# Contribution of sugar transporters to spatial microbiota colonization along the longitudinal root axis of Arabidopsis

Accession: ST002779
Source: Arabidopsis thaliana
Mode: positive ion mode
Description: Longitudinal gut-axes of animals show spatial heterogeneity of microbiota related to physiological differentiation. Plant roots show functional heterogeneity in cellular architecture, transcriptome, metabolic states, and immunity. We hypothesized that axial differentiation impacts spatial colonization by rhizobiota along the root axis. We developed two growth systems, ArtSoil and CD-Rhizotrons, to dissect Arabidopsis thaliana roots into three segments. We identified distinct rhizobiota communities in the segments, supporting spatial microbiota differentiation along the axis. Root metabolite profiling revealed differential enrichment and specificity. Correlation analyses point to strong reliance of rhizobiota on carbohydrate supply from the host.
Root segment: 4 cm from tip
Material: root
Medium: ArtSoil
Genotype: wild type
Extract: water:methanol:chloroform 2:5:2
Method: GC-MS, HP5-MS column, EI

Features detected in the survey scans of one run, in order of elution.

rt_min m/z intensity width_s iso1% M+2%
24.12 328.017 3.7e3 6 - -
24.18 207.151 3.5e3 4 - -
24.21 207.154 3.2e3 3 - -
24.21 218.195 3.0e3 3 18 -
24.22 343.022 4.7e3 12 - -
24.22 329.021 3.0e3 1 - -
24.23 484.395 5.0e3 2 45 13
24.26 343.024 4.3e3 8 - -
24.26 207.154 3.4e3 10 - -
24.27 192.990 4.7e3 13 - -
24.27 217.085 5.0e3 2 - -
24.29 329.023 3.2e3 10 - -
24.35 343.025 3.9e3 2 - -
24.35 207.154 3.4e3 10 - -
24.36 269.033 3.1e3 15 - -
24.36 217.083 4.3e3 5 - -
24.38 255.009 3.6e3 3 - -
24.44 328.020 3.7e3 13 - -
24.47 328.024 3.4e3 2 - -
24.48 192.989 4.8e3 8 - -
24.48 343.024 4.5e3 7 - -
24.48 205.096 3.0e3 3 - -
24.49 221.078 8.9e3 4 26 -
24.49 343.021 4.8e3 8 - -
24.49 431.076 4.3e3 14 - -
24.49 243.114 3.8e3 3 - -
24.49 329.024 3.3e3 7 - -
24.49 357.060 3.3e3 9 - -
24.49 403.028 3.1e3 3 - -
24.49 217.097 1.8e4 3 24 11
24.49 169.064 6.6e3 3 19 -
24.49 451.204 5.2e3 3 42 22
24.49 437.191 1.4e4 3 40 21
24.49 204.094 1.1e4 4 - -
24.49 271.109 5.6e3 3 23 18
24.50 197.072 3.4e3 17 - -
24.50 267.000 6.6e3 89 - -
24.50 415.026 4.1e3 60 45 -
24.50 129.068 4.4e3 4 - -
24.50 207.155 3.3e3 13 - -
